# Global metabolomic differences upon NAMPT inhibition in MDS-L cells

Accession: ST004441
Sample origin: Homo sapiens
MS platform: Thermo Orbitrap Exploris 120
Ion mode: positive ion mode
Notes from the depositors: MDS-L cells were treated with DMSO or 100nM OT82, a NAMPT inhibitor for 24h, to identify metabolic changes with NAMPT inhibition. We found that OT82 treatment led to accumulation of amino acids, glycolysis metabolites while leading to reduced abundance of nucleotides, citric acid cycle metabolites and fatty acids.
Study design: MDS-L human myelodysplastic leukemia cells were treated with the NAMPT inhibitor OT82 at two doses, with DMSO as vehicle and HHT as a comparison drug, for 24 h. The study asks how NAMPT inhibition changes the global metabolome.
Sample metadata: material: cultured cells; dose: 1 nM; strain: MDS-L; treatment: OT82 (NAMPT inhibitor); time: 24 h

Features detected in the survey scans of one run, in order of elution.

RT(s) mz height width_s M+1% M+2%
127 432.238 1.5e5 1 - -
127 781.556 1.3e5 8 - -
127 420.764 1.3e5 10 60 -
127 180.990 9.4e4 16 - -
127 772.585 9.1e4 12 - -
127 163.990 7.6e4 5 - -
127 751.547 6.3e4 2 - -
127 595.014 6.2e4 1 - -
127 418.748 5.7e4 3 - -
127 227.955 5.3e4 3 - -
127 147.984 5.1e4 2 - -
127 112.112 5.0e4 3 - -
127 729.525 4.7e4 2 - -
127 793.594 4.0e4 2 - -
127 181.122 3.9e4 4 - -
127 522.356 3.9e4 2 - -
127 346.223 3.6e4 2 - -
127 807.571 3.6e4 3 - -
127 311.221 2.8e4 2 - -
128 256.300 1.9e5 3 21 -
128 809.588 1.9e5 12 - -
128 418.280 1.3e5 2 - -
128 171.138 1.1e5 6 - -
128 850.555 1.1e5 8 51 -
128 217.105 6.2e4 9 - -
128 816.589 5.4e4 2 - -
128 430.841 4.9e4 2 - -
128 165.091 4.7e4 1 - -
128 756.550 4.7e4 3 53 -
128 848.539 4.0e4 2 - -
128 211.133 3.9e4 2 - -
128 769.053 3.8e4 1 - -
128 318.316 3.8e4 2 - -
128 754.061 3.5e4 1 - -
128 782.061 2.8e4 2 - -
128 172.977 2.7e4 2 - -
128 446.311 1.6e5 2 - -
128 493.241 1.1e5 3 24 -
128 439.209 9.6e4 2 - -
128 297.133 9.2e4 3 - -
128 274.201 8.0e4 2 - -
128 302.233 7.5e4 2 - -
128 286.238 3.4e4 1 - -
128 776.559 3.3e4 2 - -
128 279.157 4.8e5 2 17 -
128 314.305 2.1e5 2 18 -
128 218.920 9.5e4 8 - -
128 383.243 7.5e4 3 - -
128 322.259 7.3e4 4 - -
128 449.294 6.0e4 3 - -
128 424.342 5.9e4 2 - -
128 225.149 5.2e4 2 - -
128 257.175 5.1e4 3 - -
128 362.853 4.6e4 3 - -
128 383.259 3.8e4 2 - -
128 572.437 3.8e4 2 - -
129 304.894 3.1e5 5 - -
129 299.183 2.9e5 4 - -
129 113.071 2.8e5 1 - -
129 124.087 2.5e5 3 - -
129 362.926 2.5e5 7 - -
129 327.008 1.8e5 2 - -
129 294.939 1.5e5 6 - -
129 329.005 1.5e5 2 - -
129 372.882 1.4e5 7 - -
129 298.347 1.4e5 2 27 -
129 239.162 1.1e5 2 - -
129 90.008 1.1e5 3 - -
129 311.185 8.3e4 2 - -
129 99.055 7.8e4 4 - -
129 566.889 4.6e4 2 - -
129 708.512 3.8e4 1 - -
129 277.201 3.5e4 3 - -
129 357.261 3.4e4 2 - -
129 396.332 3.4e4 2 - -
129 143.154 3.3e4 1 - -
129 253.180 3.1e4 1 - -
129 354.895 3.0e4 2 - -
129 158.964 3.5e5 3 - -
129 198.185 2.8e5 1 - -
129 294.865 7.8e4 11 - -
129 331.002 5.7e4 1 - -
129 225.196 5.0e4 1 - -
129 275.162 4.9e4 1 - -
129 281.295 2.7e5 3 18 -
129 139.963 4.4e4 3 - -
129 823.380 2.2e5 1 - -
129 507.256 1.2e5 2 - -
130 515.137 3.8e5 3 29 -
130 446.254 2.4e5 1 - -
130 209.154 1.0e5 2 - -
130 299.149 4.8e5 1 - -
130 165.076 3.2e5 1 - -
130 256.582 1.9e5 4 - -
130 257.580 1.1e5 1 - -
130 718.505 8.7e4 1 - -
130 145.986 6.2e4 9 - -
130 131.162 4.9e4 4 - -
130 340.321 2.8e5 2 - -
130 271.188 1.9e5 2 - -
130 244.074 1.7e5 2 - -
130 236.069 1.6e5 1 - -
130 641.156 1.5e5 2 - -
130 295.191 1.6e5 2 - -
131 705.590 9.3e4 3 - -
131 83.208 2.5e5 3 - -
131 495.152 1.6e5 3 - -
131 537.119 1.6e5 2 - -
131 254.585 1.6e5 2 - -
131 134.095 1.6e5 3 - -
131 343.212 1.6e5 2 - -
131 241.272 1.5e5 2 - -
131 277.096 1.3e5 2 - -
131 699.632 3.2e5 2 - -
131 408.293 2.3e5 1 - -
131 134.097 2.1e5 2 - -
131 573.169 1.7e5 4 - -
131 370.355 2.3e5 3 - -
131 174.128 2.0e5 18 - -
131 811.604 1.2e5 2 - -
131 209.946 9.7e4 8 - -
132 79.029 1.4e5 5 - -
132 372.882 1.6e5 9 - -
132 700.636 1.4e5 2 - -
132 82.048 1.2e5 2 - -
132 780.552 9.8e4 9 - -
132 84.081 6.2e4 4 - -
133 158.964 3.3e5 3 - -
133 119.014 1.5e5 2 - -
133 88.112 8.1e4 4 - -
133 99.014 1.5e5 1 - -
133 135.080 1.1e5 1 - -
133 86.097 8.8e4 1 - -
133 180.990 8.1e4 8 - -
133 426.358 2.8e5 2 - -
133 304.894 2.8e5 12 - -
133 159.969 2.2e5 2 - -
133 111.522 1.3e5 5 - -
133 90.507 1.3e5 1 - -
133 132.531 1.3e5 1 - -
133 172.956 1.1e5 4 - -
133 256.227 8.4e4 1 - -
133 163.991 8.2e4 2 - -
133 294.866 6.7e4 2 - -
133 141.983 5.1e4 2 - -
133 114.092 4.6e4 3 - -
133 790.537 4.0e4 2 - -
134 328.358 1.9e5 2 21 -
134 346.347 1.9e5 2 31 -
134 430.259 1.7e5 1 - -
134 451.209 1.6e5 2 - -
134 754.536 1.4e5 9 - -
134 440.869 1.2e5 11 - -
134 191.143 9.5e4 1 - -
134 183.988 9.4e4 4 - -
134 407.183 9.2e4 2 - -
134 500.379 8.6e4 1 - -
134 769.556 6.4e4 2 - -
134 297.242 4.4e4 3 - -
134 358.347 1.9e5 2 34 -
134 132.102 5.2e4 4 - -
134 788.611 5.1e4 2 - -
134 496.385 3.5e4 3 - -
134 183.080 1.3e5 2 - -
134 586.453 5.5e4 2 - -
134 319.188 5.3e4 1 - -
134 408.258 4.4e4 3 - -
134 503.356 4.4e4 2 - -
134 726.561 4.4e4 6 - -
134 224.012 3.6e4 5 - -
134 412.327 7.5e4 1 - -
134 323.162 7.2e4 2 - -
134 456.354 5.8e4 2 - -
134 360.181 5.4e4 1 - -
134 367.332 5.4e4 1 - -
134 552.286 5.2e4 1 - -
134 331.188 3.7e4 2 - -
134 282.142 3.2e4 1 - -
134 351.215 3.0e4 3 - -
135 302.233 4.2e5 2 22 -
135 330.264 3.7e5 2 21 -
135 285.206 1.7e5 2 - -
135 90.507 1.2e5 2 - -
135 574.301 9.8e4 1 - -
135 90.008 9.7e4 3 - -
135 329.230 8.5e4 2 - -
135 502.280 6.4e4 1 - -
135 373.256 6.2e4 2 - -
135 551.226 5.8e4 2 - -
135 68.994 5.2e4 5 - -
135 498.400 4.3e4 3 - -
135 376.357 4.1e4 2 - -
135 205.159 4.0e4 3 - -
135 112.519 3.4e4 4 - -
135 364.306 3.3e4 2 - -
135 440.203 3.3e4 1 - -
135 200.000 3.2e4 4 - -
135 104.107 2.6e4 3 - -
135 99.055 4.0e5 1 - -
135 101.071 1.8e5 1 - -
